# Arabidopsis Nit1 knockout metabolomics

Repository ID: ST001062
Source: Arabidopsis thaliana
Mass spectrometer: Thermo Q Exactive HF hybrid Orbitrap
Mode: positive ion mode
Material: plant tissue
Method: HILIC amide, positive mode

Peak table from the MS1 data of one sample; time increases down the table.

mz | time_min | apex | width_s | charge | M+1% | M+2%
214.253 | 1.71 | 1.7e6 | 3 | 1 | 14 | -
96.044 | 1.71 | 1.3e6 | 2 | 1 | 5 | -
92.037 | 1.71 | 1.1e6 | 5 | - | - | -
290.069 | 1.72 | 1.1e6 | 5 | 1 | 14 | -
102.128 | 1.73 | 3.9e6 | 21 | - | - | -
238.100 | 1.74 | 9.8e5 | 3 | 1 | 13 | 31
92.037 | 1.78 | 1.0e6 | 4 | 1 | 6 | -
87.055 | 1.79 | 3.2e6 | 3 | 1 | 3 | -
206.121 | 1.79 | 7.3e6 | 3 | 1 | 10 | 4
163.133 | 1.83 | 2.4e6 | 3 | - | - | -
446.166 | 1.83 | 1.0e6 | 5 | 1 | 21 | -
88.076 | 1.83 | 3.3e6 | 20 | - | - | -
214.085 | 1.83 | 1.0e6 | 5 | - | - | -
61.040 | 1.83 | 1.0e6 | 10 | - | - | -
387.202 | 1.84 | 1.3e6 | 3 | 1 | 20 | -
808.303 | 1.85 | 3.9e6 | 10 | - | - | -
813.258 | 1.85 | 1.0e6 | 14 | 1 | 50 | 14
144.982 | 1.86 | 3.8e6 | 2 | - | - | -
116.071 | 1.88 | 1.2e6 | 6 | - | - | -
119.053 | 1.89 | 1.1e6 | 3 | 1 | 9 | -
535.181 | 1.90 | 5.1e6 | 8 | 1 | 28 | 6
809.306 | 1.90 | 1.8e6 | 10 | 1 | 32 | -
303.134 | 1.90 | 9.6e5 | 5 | 1 | 17 | -
130.086 | 1.91 | 1.0e6 | 3 | 1 | 9 | -
122.097 | 1.94 | 5.4e6 | 3 | 1 | 7 | -
168.066 | 1.94 | 1.7e6 | 19 | 1 | 10 | -
210.097 | 1.95 | 2.9e6 | 4 | 1 | 8 | -
118.065 | 1.95 | 2.9e6 | 5 | 1 | 7 | -
202.126 | 1.98 | 1.0e6 | 7 | - | - | -
118.065 | 1.99 | 5.1e6 | 3 | - | - | -
147.044 | 1.99 | 4.0e6 | 2 | - | - | -
144.175 | 1.99 | 2.1e6 | 3 | 1 | 11 | -
130.159 | 1.99 | 1.8e6 | 21 | - | - | -
133.101 | 1.99 | 1.7e6 | 2 | - | - | -
179.070 | 1.99 | 1.0e6 | 5 | 1 | 21 | -
102.128 | 1.99 | 4.2e6 | 5 | - | - | -
180.102 | 1.99 | 2.1e6 | 3 | 1 | 10 | -
137.096 | 2.00 | 2.6e6 | 2 | 1 | 16 | -
91.054 | 2.01 | 3.1e6 | 5 | 1 | 6 | -
109.046 | 2.01 | 1.9e6 | 4 | - | - | -
419.155 | 2.01 | 1.4e6 | 6 | 1 | 21 | -
316.139 | 2.01 | 1.2e6 | 5 | 1 | 22 | -
118.065 | 2.02 | 4.9e6 | 7 | 1 | 8 | -
137.096 | 2.02 | 3.5e6 | 2 | 1 | 12 | -
109.043 | 2.02 | 3.1e6 | 5 | - | - | -
102.128 | 2.03 | 4.3e6 | 3 | - | - | -
133.101 | 2.05 | 4.7e6 | 5 | 1 | 11 | -
137.096 | 2.05 | 3.4e6 | 2 | - | - | -
137.060 | 2.05 | 2.5e6 | 7 | 1 | 10 | 7
161.063 | 2.05 | 2.3e6 | 4 | 1 | 6 | -
130.159 | 2.05 | 2.3e6 | 4 | - | - | -
127.123 | 2.05 | 2.2e6 | 1 | 1 | 9 | -
95.049 | 2.05 | 1.7e6 | 5 | - | - | -
155.070 | 2.06 | 6.1e6 | 5 | 1 | 8 | -
179.074 | 2.06 | 2.6e6 | 5 | 1 | 6 | 3
105.034 | 2.06 | 2.0e6 | 5 | 1 | 5 | -
207.077 | 2.06 | 1.8e6 | 3 | - | - | -
225.076 | 2.06 | 1.8e6 | 5 | 1 | 13 | -
388.233 | 2.06 | 1.6e6 | 5 | 1 | 18 | -
183.065 | 2.06 | 1.1e6 | 4 | - | - | -
67.054 | 2.06 | 9.9e5 | 5 | - | - | -
146.060 | 2.06 | 2.1e6 | 3 | 1 | 12 | -
369.191 | 2.07 | 5.6e6 | 4 | 1 | 20 | -
223.133 | 2.07 | 5.6e6 | 5 | 1 | 14 | -
174.055 | 2.07 | 9.9e5 | 5 | - | - | -
302.160 | 2.10 | 7.3e6 | 4 | 1 | 15 | -
392.075 | 2.10 | 1.4e6 | 5 | - | - | -
273.200 | 2.10 | 1.3e6 | 3 | - | - | -
376.101 | 2.10 | 1.1e6 | 4 | 1 | 20 | -
208.142 | 2.11 | 6.4e6 | 6 | - | - | -
189.128 | 2.11 | 4.0e6 | 6 | - | - | -
425.158 | 2.11 | 2.2e6 | 5 | 1 | 22 | -
146.081 | 2.11 | 1.7e6 | 4 | - | - | -
409.184 | 2.11 | 1.6e6 | 5 | - | - | -
296.171 | 2.11 | 1.1e6 | 5 | 1 | 17 | -
123.044 | 2.12 | 2.6e6 | 3 | - | - | -
86.060 | 2.12 | 2.1e6 | 4 | - | - | -
97.029 | 2.12 | 1.7e6 | 3 | - | - | -
163.060 | 2.12 | 1.4e6 | 5 | - | - | -
183.138 | 2.14 | 3.2e6 | 5 | 1 | 12 | -
145.050 | 2.14 | 3.0e6 | 5 | 1 | 7 | -
220.082 | 2.14 | 2.2e6 | 5 | 1 | 9 | -
432.260 | 2.14 | 2.1e6 | 6 | 1 | 24 | -
167.107 | 2.14 | 1.8e6 | 5 | 1 | 12 | -
205.071 | 2.14 | 1.0e6 | 6 | - | - | -
180.087 | 2.15 | 6.6e6 | 5 | 1 | 6 | -
137.096 | 2.15 | 6.3e6 | 2 | 1 | 11 | -
165.128 | 2.15 | 6.2e6 | 5 | 1 | 10 | -
387.202 | 2.15 | 5.8e6 | 5 | 1 | 20 | 4
136.062 | 2.15 | 5.2e6 | 2 | 1 | 9 | -
107.086 | 2.15 | 3.2e6 | 5 | 1 | 8 | -
147.117 | 2.15 | 2.6e6 | 5 | 1 | 11 | -
149.096 | 2.15 | 2.0e6 | 5 | - | - | -
85.029 | 2.15 | 2.0e6 | 5 | 1 | 8 | -
127.039 | 2.15 | 1.8e6 | 7 | - | - | -
123.081 | 2.15 | 1.8e6 | 5 | - | - | -
307.079 | 2.15 | 1.7e6 | 5 | - | - | -
323.053 | 2.15 | 1.5e6 | 5 | - | - | -
121.101 | 2.15 | 1.4e6 | 6 | 1 | 8 | -
105.070 | 2.15 | 1.1e6 | 6 | - | - | -
330.155 | 2.15 | 1.1e6 | 5 | 1 | 16 | -
101.060 | 2.15 | 1.1e6 | 6 | - | - | -
192.105 | 2.15 | 9.5e5 | 3 | - | - | -
155.154 | 2.16 | 8.0e6 | 3 | 1 | 10 | -
409.163 | 2.16 | 2.2e6 | 3 | 1 | 17 | -
74.523 | 2.16 | 2.1e6 | 3 | - | - | -
360.019 | 2.16 | 2.0e6 | 3 | - | - | -
416.265 | 2.16 | 1.8e6 | 4 | 1 | 21 | -
149.133 | 2.16 | 1.8e6 | 4 | - | - | -
393.189 | 2.16 | 1.6e6 | 3 | 1 | 25 | -
526.265 | 2.16 | 1.6e6 | 3 | 1 | 29 | -
135.081 | 2.16 | 1.4e6 | 5 | - | - | -
437.121 | 2.16 | 1.3e6 | 3 | - | - | -
438.094 | 2.16 | 1.2e6 | 3 | - | - | -
74.524 | 2.16 | 1.2e6 | 4 | - | - | -
421.147 | 2.16 | 1.2e6 | 3 | 1 | 24 | -
92.037 | 2.16 | 1.2e6 | 3 | - | - | -
310.132 | 2.16 | 1.2e6 | 6 | - | - | -
245.102 | 2.16 | 1.1e6 | 3 | - | - | -
362.017 | 2.16 | 1.0e6 | 2 | - | - | -
280.139 | 2.17 | 1.8e6 | 4 | - | - | -
103.956 | 2.18 | 2.4e6 | 5 | - | - | -
121.966 | 2.18 | 1.7e6 | 4 | - | - | -
105.954 | 2.18 | 9.5e5 | 5 | - | - | -
158.027 | 2.20 | 4.7e6 | 4 | - | - | -
217.174 | 2.20 | 9.7e5 | 3 | - | - | -
100.076 | 2.20 | 8.6e6 | 5 | - | - | -
137.096 | 2.20 | 4.4e6 | 2 | - | - | -
88.076 | 2.21 | 3.3e6 | 20 | - | - | -
376.197 | 2.21 | 1.3e6 | 4 | 1 | 17 | -
359.170 | 2.22 | 7.3e6 | 4 | 1 | 19 | 3
366.213 | 2.22 | 5.4e6 | 6 | 1 | 18 | -
268.139 | 2.22 | 1.9e6 | 4 | 1 | 8 | -
197.117 | 2.22 | 1.7e6 | 4 | 1 | 10 | -
95.049 | 2.22 | 1.5e6 | 5 | - | - | -
187.133 | 2.22 | 1.5e6 | 5 | - | - | -
385.186 | 2.22 | 1.3e6 | 6 | 1 | 26 | -
169.122 | 2.22 | 1.1e6 | 3 | - | - | -
559.145 | 2.22 | 1.0e6 | 6 | 1 | 31 | -
319.150 | 2.23 | 1.8e6 | 5 | 1 | 16 | -
350.218 | 2.26 | 1.3e6 | 5 | - | - | -
170.118 | 2.27 | 7.2e6 | 13 | 1 | 11 | -
173.071 | 2.27 | 5.7e6 | 3 | - | - | -
91.054 | 2.27 | 2.3e6 | 5 | - | - | -
182.081 | 2.27 | 1.9e6 | 7 | 1 | 10 | -
239.128 | 2.27 | 1.7e6 | 5 | - | - | -
92.037 | 2.27 | 1.4e6 | 2 | - | - | -
175.148 | 2.27 | 1.3e6 | 3 | - | - | -
197.092 | 2.27 | 1.2e6 | 3 | 1 | 11 | -
206.066 | 2.27 | 1.2e6 | 7 | - | - | -
387.129 | 2.27 | 1.1e6 | 3 | 1 | 17 | -
189.040 | 2.27 | 1.1e6 | 35 | - | - | -
398.139 | 2.27 | 1.1e6 | 3 | 1 | 16 | -
349.104 | 2.27 | 1.1e6 | 5 | 1 | 29 | 16
142.123 | 2.27 | 1.0e6 | 3 | - | - | -
156.102 | 2.27 | 9.5e5 | 14 | - | - | -
368.128 | 2.27 | 1.5e6 | 6 | - | - | -
289.148 | 2.27 | 1.2e6 | 5 | - | - | -
100.076 | 2.29 | 8.5e6 | 12 | - | - | -
182.191 | 2.30 | 2.6e6 | 3 | 1 | 12 | -
158.118 | 2.30 | 1.5e6 | 3 | - | - | -
316.212 | 2.31 | 6.7e6 | 2 | 1 | 17 | -
243.098 | 2.31 | 5.6e6 | 4 | 1 | 11 | -
431.393 | 2.31 | 5.4e6 | 5 | 1 | 29 | 5
282.155 | 2.31 | 3.8e6 | 6 | 1 | 13 | -
188.128 | 2.31 | 3.5e6 | 34 | - | - | -
418.208 | 2.31 | 3.3e6 | 6 | 1 | 21 | -
371.127 | 2.31 | 2.3e6 | 6 | 1 | 17 | 30
186.076 | 2.31 | 1.7e6 | 7 | 1 | 9 | -
401.138 | 2.31 | 1.4e6 | 6 | 1 | 23 | -
117.055 | 2.31 | 1.4e6 | 4 | - | - | -
189.076 | 2.31 | 1.0e6 | 5 | - | - | -
81.034 | 2.31 | 9.5e5 | 4 | - | - | -
103.058 | 2.32 | 7.3e6 | 2 | - | - | -
225.149 | 2.32 | 7.0e6 | 5 | 1 | 15 | -
223.133 | 2.32 | 5.4e6 | 4 | 1 | 10 | -
290.070 | 2.32 | 2.0e6 | 7 | 1 | 13 | -
184.061 | 2.32 | 1.9e6 | 13 | 1 | 9 | -
99.044 | 2.32 | 1.3e6 | 4 | - | - | -
205.123 | 2.32 | 1.3e6 | 4 | - | - | -
402.213 | 2.32 | 1.2e6 | 5 | 1 | 22 | -
265.080 | 2.32 | 1.0e6 | 4 | - | - | -
130.159 | 2.33 | 6.6e6 | 8 | 1 | 9 | -
116.144 | 2.34 | 1.6e6 | 3 | - | - | -
121.068 | 2.35 | 1.8e6 | 5 | - | - | -
362.145 | 2.35 | 1.7e6 | 6 | - | - | -
183.065 | 2.35 | 1.6e6 | 6 | - | - | -
283.121 | 2.36 | 2.2e6 | 5 | 1 | 14 | 6
207.178 | 2.36 | 1.1e6 | 2 | - | - | -
170.081 | 2.37 | 1.1e6 | 5 | - | - | -
403.361 | 2.38 | 7.0e6 | 4 | 1 | 25 | 4
242.087 | 2.38 | 2.9e6 | 37 | 1 | 9 | -
118.065 | 2.38 | 2.3e6 | 3 | - | - | -
535.181 | 2.38 | 1.2e6 | 8 | 1 | 27 | -
188.092 | 2.38 | 1.1e6 | 12 | - | - | -
224.077 | 2.39 | 6.1e6 | 21 | - | - | -
254.160 | 2.39 | 1.1e6 | 4 | - | - | -
88.076 | 2.41 | 2.8e6 | 5 | 1 | 6 | -
266.160 | 2.42 | 2.3e6 | 5 | 1 | 12 | -
368.084 | 2.42 | 1.9e6 | 5 | 1 | 15 | -
116.071 | 2.42 | 1.7e6 | 8 | - | - | -
284.149 | 2.44 | 1.4e6 | 3 | 1 | 15 | -
239.092 | 2.45 | 5.9e6 | 6 | 1 | 13 | -
381.114 | 2.45 | 3.9e6 | 21 | 1 | 17 | -
346.077 | 2.45 | 3.7e6 | 15 | 1 | 16 | -
120.045 | 2.45 | 2.8e6 | 5 | - | - | -
118.065 | 2.45 | 2.7e6 | 4 | - | - | -
257.102 | 2.45 | 2.5e6 | 7 | 1 | 15 | -
328.067 | 2.45 | 2.0e6 | 8 | 1 | 18 | -
316.139 | 2.45 | 2.0e6 | 6 | 1 | 16 | -
149.137 | 2.45 | 1.8e6 | 3 | - | - | -
137.096 | 2.45 | 1.7e6 | 4 | - | - | -
161.045 | 2.45 | 1.5e6 | 13 | - | - | -
283.118 | 2.45 | 1.5e6 | 6 | - | - | -
322.186 | 2.45 | 1.4e6 | 6 | - | - | -
388.200 | 2.45 | 1.4e6 | 5 | 1 | 15 | -
138.055 | 2.45 | 1.2e6 | 5 | - | - | -
147.044 | 2.45 | 1.2e6 | 5 | - | - | -
375.330 | 2.46 | 7.5e6 | 4 | 1 | 25 | 4
88.076 | 2.46 | 2.8e6 | 3 | - | - | -
299.190 | 2.46 | 2.7e6 | 5 | 1 | 15 | -
119.053 | 2.46 | 1.3e6 | 1 | - | - | -
100.076 | 2.47 | 7.9e6 | 2 | - | - | -
254.139 | 2.47 | 2.6e6 | 3 | 1 | 14 | -
113.023 | 2.48 | 2.6e6 | 2 | - | - | -
130.050 | 2.48 | 2.4e6 | 7 | - | - | -
144.138 | 2.48 | 1.5e6 | 4 | 1 | 10 | -
119.107 | 2.49 | 8.5e6 | 4 | 1 | 6 | -
164.074 | 2.49 | 3.7e6 | 3 | - | - | -
118.065 | 2.49 | 2.9e6 | 3 | - | - | -
133.101 | 2.49 | 2.5e6 | 6 | 1 | 10 | -
271.165 | 2.49 | 4.7e6 | 20 | - | - | -
221.117 | 2.49 | 2.8e6 | 8 | 1 | 13 | -
101.060 | 2.49 | 2.1e6 | 5 | - | - | -
155.070 | 2.49 | 2.0e6 | 7 | 1 | 11 | -
313.032 | 2.49 | 1.9e6 | 6 | - | - | -
464.213 | 2.49 | 1.4e6 | 6 | 1 | 20 | -
136.062 | 2.49 | 1.3e6 | 6 | - | - | -
272.186 | 2.49 | 1.2e6 | 3 | - | - | -
225.075 | 2.49 | 1.1e6 | 5 | - | - | -
97.065 | 2.49 | 1.0e6 | 9 | - | - | -
119.107 | 2.51 | 3.2e6 | 2 | - | - | -
85.028 | 2.51 | 2.6e6 | 4 | - | - | -
257.066 | 2.51 | 1.1e6 | 6 | - | - | -
113.023 | 2.52 | 6.4e6 | 4 | 1 | 5 | -
275.076 | 2.52 | 5.3e6 | 5 | - | - | -
130.050 | 2.52 | 3.8e6 | 3 | - | - | -
299.101 | 2.52 | 3.1e6 | 6 | 1 | 6 | -
302.160 | 2.52 | 2.6e6 | 7 | 1 | 11 | -
163.060 | 2.52 | 1.4e6 | 8 | - | - | -
297.058 | 2.52 | 1.4e6 | 5 | - | - | -
300.093 | 2.52 | 1.2e6 | 6 | - | - | -
95.013 | 2.52 | 1.1e6 | 5 | - | - | -
320.134 | 2.52 | 1.1e6 | 5 | - | - | -
88.076 | 2.53 | 2.7e6 | 6 | - | - | -
178.134 | 2.54 | 3.0e6 | 3 | 1 | 10 | -
145.050 | 2.54 | 2.9e6 | 8 | 1 | 8 | -
85.029 | 2.54 | 2.4e6 | 2 | - | - | -
97.029 | 2.54 | 2.0e6 | 9 | - | - | -
342.213 | 2.54 | 1.3e6 | 7 | 1 | 17 | -
123.044 | 2.55 | 1.6e6 | 8 | - | - | -
112.039 | 2.55 | 1.2e6 | 9 | - | - | -
369.191 | 2.55 | 1.1e6 | 7 | 1 | 24 | -
192.066 | 2.55 | 7.2e6 | 5 | 1 | 13 | -
285.097 | 2.55 | 4.7e6 | 6 | 1 | 13 | -
107.086 | 2.55 | 1.8e6 | 7 | - | - | -
147.117 | 2.55 | 1.5e6 | 5 | - | - | -
123.081 | 2.55 | 1.4e6 | 8 | - | - | -
127.039 | 2.55 | 1.4e6 | 9 | - | - | -
92.037 | 2.55 | 1.3e6 | 2 | - | - | -
165.128 | 2.56 | 3.8e6 | 5 | 1 | 15 | -
103.125 | 2.56 | 2.7e6 | 3 | - | - | -
183.138 | 2.56 | 1.9e6 | 6 | - | - | -
161.111 | 2.57 | 5.3e6 | 2 | 1 | 9 | -
61.040 | 2.57 | 1.8e6 | 1 | - | - | -
146.118 | 2.58 | 4.2e6 | 2 | 1 | 6 | -
237.112 | 2.59 | 7.5e6 | 5 | 1 | 15 | -
371.207 | 2.59 | 5.0e6 | 6 | 1 | 23 | -
359.171 | 2.59 | 3.1e6 | 7 | - | - | -
189.128 | 2.59 | 2.8e6 | 5 | 1 | 14 | -
197.117 | 2.59 | 2.6e6 | 11 | - | - | -
234.134 | 2.59 | 2.6e6 | 5 | 1 | 11 | -
243.098 | 2.59 | 2.2e6 | 6 | - | - | -
375.330 | 2.59 | 1.8e6 | 2 | - | - | -
442.171 | 2.59 | 1.7e6 | 5 | 1 | 21 | -
125.060 | 2.59 | 1.6e6 | 4 | - | - | -
401.156 | 2.59 | 1.5e6 | 5 | 1 | 18 | -
282.155 | 2.59 | 1.5e6 | 19 | - | - | -
149.096 | 2.59 | 1.5e6 | 6 | - | - | -
167.107 | 2.59 | 1.2e6 | 6 | - | - | -
124.087 | 2.59 | 1.1e6 | 13 | - | - | -
121.101 | 2.59 | 9.7e5 | 6 | - | - | -
191.143 | 2.60 | 5.6e6 | 8 | 1 | 12 | -
133.101 | 2.60 | 3.2e6 | 5 | - | - | -
137.096 | 2.60 | 2.4e6 | 5 | - | - | -
190.108 | 2.60 | 1.8e6 | 3 | - | - | -
284.113 | 2.60 | 1.7e6 | 5 | 1 | 11 | -
298.056 | 2.60 | 1.5e6 | 4 | - | - | -
366.213 | 2.60 | 1.4e6 | 10 | 1 | 21 | -
535.182 | 2.60 | 1.2e6 | 6 | 1 | 32 | -
205.123 | 2.60 | 1.1e6 | 5 | - | - | -
209.154 | 2.60 | 4.4e6 | 8 | 1 | 15 | -
81.034 | 2.60 | 4.1e6 | 2 | - | - | -
116.071 | 2.60 | 3.3e6 | 16 | - | - | -
222.076 | 2.60 | 1.0e6 | 5 | - | - | -
100.076 | 2.63 | 8.0e6 | 10 | - | - | -
189.142 | 2.63 | 3.4e6 | 2 | 1 | 7 | -
176.147 | 2.64 | 1.6e6 | 2 | - | - | -
98.060 | 2.64 | 9.6e5 | 2 | - | - | -
88.076 | 2.65 | 2.7e6 | 4 | - | - | -
299.053 | 2.67 | 5.4e6 | 5 | 1 | 13 | 7
387.202 | 2.67 | 4.7e6 | 12 | - | - | -
283.079 | 2.67 | 3.4e6 | 5 | 1 | 12 | -
170.081 | 2.67 | 2.6e6 | 5 | 1 | 8 | -
341.171 | 2.67 | 2.0e6 | 7 | 1 | 20 | -
248.111 | 2.67 | 1.4e6 | 12 | - | - | -
69.529 | 2.67 | 1.3e6 | 5 | - | - | -
306.155 | 2.67 | 1.2e6 | 6 | 1 | 15 | -
243.086 | 2.67 | 1.0e6 | 5 | - | - | -
100.076 | 2.67 | 7.6e6 | 6 | - | - | -
288.144 | 2.67 | 2.6e6 | 7 | 1 | 15 | 7
132.102 | 2.67 | 1.6e6 | 2 | - | - | -
123.092 | 2.67 | 1.3e6 | 3 | - | - | -
83.060 | 2.67 | 1.1e6 | 10 | - | - | -
88.076 | 2.68 | 2.8e6 | 11 | - | - | -
147.095 | 2.68 | 1.8e6 | 2 | - | - | -
135.092 | 2.69 | 1.7e6 | 3 | - | - | -
103.058 | 2.70 | 3.5e6 | 5 | 1 | 6 | 5
181.086 | 2.70 | 1.1e6 | 3 | - | - | -
152.107 | 2.71 | 1.4e6 | 2 | - | - | -
114.055 | 2.72 | 1.7e6 | 6 | - | - | -
132.066 | 2.72 | 1.6e6 | 5 | - | - | -
80.134 | 2.73 | 2.9e6 | 3 | - | - | -
188.118 | 2.73 | 1.2e6 | 2 | - | - | -
266.160 | 2.74 | 1.4e6 | 7 | - | - | -
418.207 | 2.75 | 6.4e6 | 4 | 1 | 21 | 3
223.133 | 2.75 | 3.5e6 | 8 | - | - | -
352.151 | 2.75 | 3.4e6 | 6 | 1 | 15 | -
130.050 | 2.75 | 3.3e6 | 5 | - | - | -
192.050 | 2.75 | 2.7e6 | 5 | 1 | 6 | -
280.103 | 2.75 | 1.9e6 | 10 | - | - | -
92.037 | 2.75 | 1.4e6 | 2 | - | - | -
116.071 | 2.75 | 1.3e6 | 4 | - | - | -
296.171 | 2.75 | 1.3e6 | 5 | - | - | -
239.128 | 2.75 | 1.0e6 | 7 | 1 | 14 | -
88.112 | 2.76 | 5.9e6 | 3 | 1 | 6 | -
364.088 | 2.76 | 3.3e6 | 8 | 1 | 18 | -
118.123 | 2.78 | 3.2e6 | 1 | - | - | -
156.138 | 2.78 | 2.0e6 | 3 | - | - | -
102.128 | 2.78 | 2.9e6 | 5 | - | - | -
196.064 | 2.78 | 1.6e6 | 5 | - | - | -
114.128 | 2.79 | 8.1e6 | 2 | 1 | 7 | -
178.090 | 2.79 | 2.4e6 | 8 | - | - | -
347.061 | 2.79 | 1.2e6 | 8 | 1 | 18 | -
118.123 | 2.80 | 8.4e6 | 2 | 1 | 6 | -
85.028 | 2.80 | 1.4e6 | 10 | - | - | -
114.128 | 2.81 | 7.7e6 | 2 | 1 | 7 | -
100.076 | 2.81 | 7.2e6 | 7 | - | - | -
109.076 | 2.81 | 2.2e6 | 3 | 1 | 4 | -
132.138 | 2.81 | 2.0e6 | 3 | - | - | -
221.129 | 2.81 | 1.2e6 | 3 | - | - | -
204.113 | 2.83 | 5.5e6 | 2 | 1 | 11 | -
388.132 | 2.84 | 3.1e6 | 10 | - | - | -
277.155 | 2.84 | 2.3e6 | 3 | - | - | -
121.076 | 2.84 | 1.5e6 | 3 | - | - | -
161.111 | 2.84 | 3.6e6 | 3 | - | - | -
298.186 | 2.86 | 8.0e6 | 6 | 1 | 12 | -
386.121 | 2.86 | 7.1e6 | 7 | - | - | -
147.044 | 2.86 | 6.2e6 | 6 | 1 | 9 | -
409.111 | 2.86 | 5.7e6 | 12 | 1 | 19 | -
432.187 | 2.86 | 5.0e6 | 9 | 1 | 19 | -
598.250 | 2.86 | 4.8e6 | 8 | 1 | 27 | -
119.049 | 2.86 | 3.6e6 | 5 | 1 | 7 | -
281.160 | 2.86 | 3.6e6 | 7 | - | - | -
119.107 | 2.86 | 3.3e6 | 5 | - | - | -
91.054 | 2.86 | 3.2e6 | 6 | 1 | 6 | -
88.076 | 2.86 | 2.6e6 | 2 | - | - | -
795.232 | 2.86 | 2.0e6 | 11 | 1 | 37 | 10
325.107 | 2.86 | 1.9e6 | 10 | - | - | -
192.042 | 2.86 | 1.7e6 | 5 | - | - | -
97.029 | 2.86 | 1.7e6 | 4 | - | - | -
790.277 | 2.86 | 1.7e6 | 7 | 1 | 41 | 9
176.071 | 2.86 | 1.6e6 | 5 | 1 | 10 | -
193.050 | 2.86 | 1.6e6 | 6 | - | - | -
568.239 | 2.86 | 1.4e6 | 8 | - | - | -
679.203 | 2.86 | 1.4e6 | 9 | 1 | 44 | -
181.086 | 2.86 | 1.3e6 | 5 | - | - | -
92.037 | 2.86 | 1.2e6 | 4 | - | - | -
265.107 | 2.86 | 1.1e6 | 6 | - | - | -
179.070 | 2.86 | 1.0e6 | 10 | - | - | -
242.103 | 2.86 | 1.0e6 | 6 | - | - | -
101.037 | 2.86 | 1.0e6 | 6 | - | - | -
145.050 | 2.86 | 1.0e6 | 9 | - | - | -
226.008 | 2.86 | 1.0e6 | 5 | - | - | -
224.150 | 2.86 | 9.6e5 | 5 | - | - | -
142.098 | 2.87 | 2.8e6 | 2 | - | - | -
111.092 | 2.87 | 4.1e6 | 3 | 1 | 5 | -
130.123 | 2.90 | 1.6e6 | 3 | - | - | -
124.087 | 2.90 | 1.3e6 | 13 | - | - | -
75.100 | 2.90 | 3.4e6 | 2 | - | - | -
